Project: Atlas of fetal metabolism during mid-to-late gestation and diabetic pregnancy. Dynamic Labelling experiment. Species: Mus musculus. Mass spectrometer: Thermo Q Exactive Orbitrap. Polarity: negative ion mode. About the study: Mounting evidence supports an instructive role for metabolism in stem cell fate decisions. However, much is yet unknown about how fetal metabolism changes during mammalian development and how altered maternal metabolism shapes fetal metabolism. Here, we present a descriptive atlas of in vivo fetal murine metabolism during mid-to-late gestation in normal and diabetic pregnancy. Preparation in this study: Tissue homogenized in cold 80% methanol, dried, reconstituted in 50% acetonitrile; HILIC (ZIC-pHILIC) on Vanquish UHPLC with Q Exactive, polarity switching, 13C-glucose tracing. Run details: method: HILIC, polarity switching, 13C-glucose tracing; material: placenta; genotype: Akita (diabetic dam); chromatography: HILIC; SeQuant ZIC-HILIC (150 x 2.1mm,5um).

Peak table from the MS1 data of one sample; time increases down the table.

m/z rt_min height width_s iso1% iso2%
88.0388 26.21 8.0e3 20 - -
269.9267 26.26 1.3e4 190 - -
295.4037 26.26 1.3e4 31 - -
330.1697 26.26 8.7e3 17 - -
121.0391 26.26 8.6e3 21 - -
145.0854 26.26 8.1e3 21 - -
902.1993 26.32 1.3e4 103 - -
653.7893 26.32 1.2e4 76 - -
895.6988 26.32 1.1e4 24 - -
746.7412 26.32 1.1e4 79 - -
767.7490 26.38 1.5e4 176 - -
792.7372 26.38 1.5e4 179 - -
852.7066 26.38 1.2e4 73 - -
979.3389 26.38 1.1e4 24 - -
162.9676 26.38 9.8e3 113 - -
140.9840 26.38 9.5e3 27 - -
833.2753 26.43 9.1e3 65 - -
341.1775 26.43 8.9e3 24 - -
922.1959 26.43 8.8e3 65 - -
760.7522 26.43 7.6e3 35 - -
468.8529 26.49 1.0e4 51 - -
866.2612 26.49 1.0e4 24 - -
125.0592 26.49 9.7e3 38 - -
466.9659 26.49 9.2e3 31 - -
118.0493 26.49 9.1e3 45 - -
255.9415 26.55 1.4e4 203 - -
799.7234 26.61 9.2e3 65 - -
162.9527 26.66 1.6e4 103 - -
305.9181 26.66 9.5e3 14 - -
129.9986 26.66 9.2e3 24 - -
226.1799 26.66 8.4e3 27 - -
120.9707 26.72 1.3e4 62 - -
966.0066 26.72 1.2e4 86 - -
228.9152 26.72 1.2e4 24 - -
136.9898 26.72 1.1e4 51 - -
122.9622 26.78 1.7e4 148 - -
140.9822 26.78 1.2e4 235 - -
107.0428 26.78 1.2e4 34 - -
946.6616 26.78 1.0e4 72 - -
158.9870 26.78 1.0e4 34 - -
984.1678 26.78 9.2e3 24 - -
90.9898 26.84 1.3e4 138 - -
351.8883 26.84 1.1e4 20 - -
153.0904 26.89 9.1e3 45 - -
895.6977 26.89 8.5e3 48 - -
92.0238 26.95 1.0e4 45 - -
334.8779 26.95 9.7e3 18 - -
898.6999 26.95 9.3e3 24 - -
105.0541 27.01 1.3e4 93 - -
789.7345 27.06 1.3e4 18 - -
215.0911 27.06 9.7e3 41 - -
155.0334 27.18 7.9e3 38 - -
351.8881 27.24 1.1e4 17 - -
305.9182 27.24 1.0e4 45 - -
866.2603 27.24 9.4e3 41 - -
330.1697 27.29 8.6e3 51 - -
96.9911 27.41 9.8e3 48 - -
404.8702 27.52 9.1e3 65 - -
100.9243 27.58 8.5e3 28 - -
381.0251 27.64 9.5e3 24 - -
158.9426 27.70 1.0e4 34 - -
